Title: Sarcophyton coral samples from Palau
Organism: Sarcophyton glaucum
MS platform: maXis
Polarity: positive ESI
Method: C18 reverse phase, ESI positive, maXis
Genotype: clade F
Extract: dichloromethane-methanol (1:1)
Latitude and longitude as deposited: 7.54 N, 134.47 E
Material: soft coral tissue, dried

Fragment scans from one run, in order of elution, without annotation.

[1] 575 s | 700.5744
MAIN PEAKS (10-100%) | 236.221	264.254	265.257	282.267	520.506	682.568
OTHER PEAKS (0-10%) | 224.219	237.225	252.254	254.232	256.249	502.495	521.513	683.564

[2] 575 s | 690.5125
MAIN PEAKS (10-100%) | 374.296	438.295	626.512	627.516	690.513
OTHER PEAKS (0-10%) | 152.044	375.301	376.308	439.300	440.298	451.277	628.519	687.490	688.490

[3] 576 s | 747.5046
MAIN PEAKS (10-100%) | 184.053	747.505
OTHER PEAKS (0-10%) | 124.974	185.058	353.295	491.257	497.308	498.311	603.532	604.538	687.483	744.593	745.507	745.595

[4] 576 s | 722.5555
MAIN PEAKS (10-100%) | 184.053	465.257	466.262	722.558
OTHER PEAKS (0-10%) | 313.264	391.251	463.237	467.271	571.473	679.522	719.495	719.571	720.517	720.566

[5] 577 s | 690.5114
MAIN PEAKS (10-100%) | 374.295	438.297	451.276	626.512	627.513	687.476	690.511
OTHER PEAKS (0-10%) | 355.180	375.300	376.311	439.298	452.283	628.519	688.488

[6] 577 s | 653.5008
MAIN PEAKS (10-100%) | 137.034	653.497
OTHER PEAKS (0-10%) | 175.056	177.070	203.086	215.091	337.167	339.182	371.231	397.193	411.283	514.494	532.501	593.413

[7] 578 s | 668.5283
MAIN PEAKS (10-100%) | 129.977	147.989	261.095	352.312	540.470	541.474	542.483	543.492	558.483	559.486	560.496	561.508	665.500	666.502

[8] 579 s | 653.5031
MAIN PEAKS (10-100%) | 337.167	397.191	653.494
OTHER PEAKS (0-10%) | 84.995	137.033	311.212	338.169	339.187	398.194	411.289	514.491	532.507	594.423	651.442

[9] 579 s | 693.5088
MAIN PEAKS (10-100%) | 438.295	449.258	451.278	626.515	630.540	690.506	691.494	693.505
OTHER PEAKS (0-10%) | 361.229	374.294	375.303	377.199	591.459	690.576

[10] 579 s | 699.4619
MAIN PEAKS (10-100%) | 137.033	264.254	447.247	449.261	697.494	699.466
OTHER PEAKS (0-10%) | 95.053	147.096	175.054	177.071	203.161	236.224	551.394	696.546

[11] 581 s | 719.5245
MAIN PEAKS (10-100%) | 184.053	451.276	717.509	719.523
OTHER PEAKS (0-10%) | 449.258	450.266	452.280	465.260	466.258	467.271	569.463	571.466	573.449	716.530

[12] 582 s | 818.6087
MAIN PEAKS (10-100%) | 146.957	184.053	613.558	635.537	636.539	759.533	760.537	761.540	816.603	818.607
OTHER PEAKS (0-10%) | 86.065	614.560	798.592	815.617
